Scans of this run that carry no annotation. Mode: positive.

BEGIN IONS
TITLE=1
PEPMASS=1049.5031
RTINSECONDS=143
79.022 759
85.028 196
119.085 92
127.042 69
137.135 188
141.019 620
145.052 201
147.116 63
163.066 108
187.151 238
188.153 121
189.092 105
189.166 262
191.182 267
199.150 106
201.164 145
203.181 223
231.138 108
245.157 112
249.154 214
263.165 264
389.317 91
391.338 121
407.335 80
435.328 150
453.336 999
454.340 322
615.392 153
END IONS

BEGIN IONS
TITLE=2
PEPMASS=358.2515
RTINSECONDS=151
91.058 43
96.064 43
96.081 74
97.081 40
98.098 999
124.078 49
127.038 41
131.049 50
134.100 72
135.123 60
138.092 779
138.127 255
147.088 57
150.035 52
150.134 54
178.004 43
193.050 125
209.074 51
245.129 140
246.136 48
252.114 57
261.169 147
277.150 57
301.200 101
358.252 395
END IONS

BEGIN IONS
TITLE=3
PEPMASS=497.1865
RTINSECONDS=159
79.022 475
145.066 616
146.067 136
155.064 232
156.061 135
159.085 243
161.063 174
167.072 999
168.073 109
173.060 896
174.067 172
187.080 176
190.065 800
192.079 104
205.087 809
206.087 129
217.088 432
235.101 234
247.096 177
265.109 157
307.100 145
311.082 123
315.089 134
316.100 173
330.098 143
337.113 104
383.148 305
401.162 182
END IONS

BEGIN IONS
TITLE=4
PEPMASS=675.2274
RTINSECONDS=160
77.044 61
103.052 72
104.057 52
105.034 155
106.040 52
119.047 59
121.066 999
137.059 100
149.060 97
161.097 61
220.021 65
224.079 55
273.179 61
299.090 58
314.081 66
315.101 73
319.073 61
335.182 65
337.155 61
373.134 55
375.105 119
381.231 52
406.144 77
440.169 62
451.281 57
467.696 64
488.194 56
531.175 86
END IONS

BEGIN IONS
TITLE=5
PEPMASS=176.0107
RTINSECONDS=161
76.999 237
86.005 191
95.010 999
96.007 121
104.011 174
107.006 94
116.007 206
125.012 148
137.032 63
146.008 63
END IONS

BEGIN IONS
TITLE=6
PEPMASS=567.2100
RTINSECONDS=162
133.067 318
161.060 999
162.066 171
END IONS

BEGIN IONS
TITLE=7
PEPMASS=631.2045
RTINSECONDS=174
105.033 846
106.041 161
119.046 209
123.045 127
137.047 112
145.027 165
147.045 503
165.054 175
175.039 999
176.048 109
177.071 87
189.056 285
190.052 136
193.049 100
204.076 111
207.065 188
231.079 98
297.074 200
311.097 143
315.077 128
321.159 158
323.158 107
347.126 139
401.182 95
419.113 408
433.132 687
451.135 395
452.138 170
END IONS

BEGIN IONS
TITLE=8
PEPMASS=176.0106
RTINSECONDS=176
76.998 68
86.005 301
87.002 74
95.010 999
96.005 55
99.007 41
104.015 163
109.990 42
116.006 236
125.010 45
146.010 166
END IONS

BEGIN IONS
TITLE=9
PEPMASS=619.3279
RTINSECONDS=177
131.050 451
222.090 89
321.158 999
322.160 92
323.176 216
375.161 51
469.248 54
470.253 77
END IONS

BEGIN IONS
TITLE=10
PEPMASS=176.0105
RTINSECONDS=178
76.996 143
79.021 50
85.903 46
86.004 519
86.996 160
87.996 70
90.987 44
94.979 70
95.010 999
95.996 143
98.044 41
99.991 41
102.949 45
104.016 635
104.100 52
105.014 60
106.883 43
107.002 126
108.995 56
116.007 416
125.011 156
135.014 50
137.165 56
146.008 266
END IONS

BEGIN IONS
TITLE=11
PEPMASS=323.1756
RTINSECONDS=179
88.954 69
95.007 98
102.044 89
103.054 107
104.057 68
115.026 163
122.034 114
122.059 83
131.050 999
132.050 68
151.942 110
158.944 86
161.003 92
171.906 77
173.029 85
174.019 80
180.977 71
194.030 87
197.003 77
201.022 63
204.003 66
215.026 92
217.015 162
230.066 127
262.028 87
294.076 67
315.052 94
323.177 737
END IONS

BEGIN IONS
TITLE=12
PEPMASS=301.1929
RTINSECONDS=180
103.054 235
131.050 999
132.055 130
200.108 49
247.087 101
END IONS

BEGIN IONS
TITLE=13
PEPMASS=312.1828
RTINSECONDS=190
105.070 49
110.012 69
119.050 191
137.061 225
143.086 131
148.051 207
149.059 519
161.061 102
161.099 171
171.082 148
179.021 61
179.075 61
180.020 86
187.006 51
188.068 65
191.074 431
195.137 74
197.035 61
203.037 82
203.110 999
221.105 66
223.097 119
228.070 49
229.073 76
245.228 56
258.044 54
270.146 79
277.143 228
END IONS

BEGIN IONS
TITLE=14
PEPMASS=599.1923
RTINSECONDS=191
251.070 404
252.073 46
269.080 56
311.091 999
312.094 127
END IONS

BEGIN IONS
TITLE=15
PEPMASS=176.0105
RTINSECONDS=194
76.999 163
77.988 95
86.003 153
86.993 154
87.998 48
88.992 52
94.977 56
95.010 999
96.001 185
104.014 467
106.999 57
116.006 351
118.005 54
125.012 291
146.008 102
END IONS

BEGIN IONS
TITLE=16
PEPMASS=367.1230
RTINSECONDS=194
79.019 163
105.074 58
129.073 45
131.052 97
132.054 59
152.946 59
156.070 55
159.044 386
161.062 46
172.014 45
173.059 44
174.061 51
175.039 316
183.077 62
187.040 999
187.082 65
188.042 155
189.057 93
201.097 84
221.108 45
229.087 670
230.090 71
297.088 45
END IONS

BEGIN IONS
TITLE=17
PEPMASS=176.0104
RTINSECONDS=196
76.993 44
77.987 67
86.003 410
86.995 78
95.010 999
96.001 121
102.953 46
104.014 402
107.001 98
109.987 41
116.006 302
125.013 104
146.006 120
END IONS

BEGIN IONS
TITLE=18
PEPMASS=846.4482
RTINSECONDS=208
81.033 61
107.087 243
111.047 94
119.087 999
120.090 47
129.059 169
135.083 266
147.067 50
279.131 72
281.139 241
409.026 46
415.173 62
415.212 542
416.213 47
447.336 59
508.163 61
596.305 76
714.071 57
END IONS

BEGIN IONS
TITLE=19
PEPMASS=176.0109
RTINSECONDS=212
76.998 129
77.988 58
86.005 624
86.996 85
95.011 999
96.001 88
99.002 53
102.952 51
104.017 558
106.993 49
107.047 82
107.993 56
116.008 225
116.995 41
118.001 44
125.012 160
126.008 51
146.008 266
END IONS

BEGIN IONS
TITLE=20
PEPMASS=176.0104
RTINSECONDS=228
86.005 369
86.990 88
88.001 106
95.010 999
96.000 152
104.017 152
125.014 95
146.002 108
END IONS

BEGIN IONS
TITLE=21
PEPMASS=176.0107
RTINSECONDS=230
76.999 148
77.998 72
79.924 68
86.005 519
86.072 118
86.994 182
95.009 999
96.001 180
96.917 71
104.014 220
107.002 317
116.008 330
137.005 100
146.006 96
END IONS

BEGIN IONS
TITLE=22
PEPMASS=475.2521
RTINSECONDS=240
91.057 112
105.069 222
107.086 195
115.055 103
117.070 306
119.087 724
127.957 48
133.067 147
133.104 137
135.084 197
135.114 175
145.070 61
151.077 487
154.077 72
159.081 232
159.117 253
160.118 77
161.061 999
163.074 135
177.092 88
185.093 51
187.076 68
187.114 317
201.924 60
229.118 199
262.091 46
277.163 50
295.159 55
END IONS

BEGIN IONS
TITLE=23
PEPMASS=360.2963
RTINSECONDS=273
79.022 999
83.088 129
95.088 42
105.042 43
109.101 45
114.090 91
121.099 56
125.098 74
170.157 50
184.169 76
226.219 53
247.240 57
265.257 122
282.279 447
END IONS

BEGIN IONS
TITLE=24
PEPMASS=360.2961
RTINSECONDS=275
70.067 69
79.021 999
80.026 109
81.072 104
83.086 70
97.101 153
100.078 102
101.080 78
107.086 72
114.094 79
119.083 80
128.106 175
149.132 55
191.138 124
247.221 77
247.245 263
265.217 62
265.251 60
282.280 556
283.279 168
END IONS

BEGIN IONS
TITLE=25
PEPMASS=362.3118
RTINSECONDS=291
79.022 234
102.092 51
284.295 999
285.300 119
END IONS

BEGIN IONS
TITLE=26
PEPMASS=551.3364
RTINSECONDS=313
173.039 64
249.069 549
250.072 105
305.133 578
306.136 132
361.195 999
362.198 104
417.259 703
418.271 69
473.321 757
474.324 104
END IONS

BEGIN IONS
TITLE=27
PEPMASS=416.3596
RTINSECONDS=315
79.022 999
83.086 58
93.071 74
95.085 47
97.101 65
107.089 50
125.098 54
128.109 47
135.118 83
149.135 67
156.141 76
170.156 55
177.166 54
198.184 50
226.218 60
233.234 49
303.305 87
304.313 51
321.318 318
338.345 929
339.346 128
END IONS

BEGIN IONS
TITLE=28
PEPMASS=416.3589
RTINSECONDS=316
79.023 999
93.072 96
95.086 142
96.083 83
114.091 85
128.104 55
142.164 43
153.135 51
156.142 57
157.143 54
163.079 46
190.900 60
198.199 85
297.893 67
303.308 124
321.308 49
322.329 71
330.771 84
338.348 392
END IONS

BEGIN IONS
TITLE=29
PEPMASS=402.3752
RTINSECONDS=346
77.034 25
92.917 21
103.054 40
105.071 22
117.057 40
130.068 26
132.084 51
133.077 111
142.977 28
150.092 528
235.030 27
272.904 25
282.876 23
283.882 23
300.989 26
312.782 26
402.377 999
END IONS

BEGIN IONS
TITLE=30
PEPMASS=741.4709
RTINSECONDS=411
251.043 70
307.108 47
327.080 177
383.142 330
384.137 89
439.208 406
440.202 90
495.270 951
496.274 229
497.274 44
551.329 532
552.337 137
553.344 41
607.392 506
608.392 214
663.452 999
664.464 208
665.450 47
685.442 62
END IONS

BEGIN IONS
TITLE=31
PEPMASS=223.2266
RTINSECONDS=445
70.056 81
79.056 257
80.058 86
80.953 120
92.060 175
93.073 240
94.077 123
95.086 227
105.071 105
106.044 56
107.087 226
108.092 215
110.093 95
110.108 139
120.091 87
121.100 91
123.119 125
124.123 57
124.938 71
149.135 266
150.139 999
151.140 112
206.200 196
223.227 90
END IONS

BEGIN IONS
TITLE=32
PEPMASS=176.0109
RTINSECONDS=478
76.999 122
77.989 53
86.004 500
86.993 79
95.010 999
96.000 116
104.014 366
116.007 350
125.011 263
146.008 80
END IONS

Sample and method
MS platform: Maxis II HD Bruker q-TOF
Preparation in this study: Pooled pure compounds per plate column, analysed by LC-ESI-MS/MS on a Maxis II HD Bruker q-TOF in positive mode with one LC method.
Sample: material: 2-(2-oxo-8,9-dihydrofuro[2,3-h]chromen-8-yl)propan-2-yl acetate; run type: standard
Study: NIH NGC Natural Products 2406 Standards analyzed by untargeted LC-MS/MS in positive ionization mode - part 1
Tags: Natural Products, NIH, Standards, Spectral libraries, Pure compounds
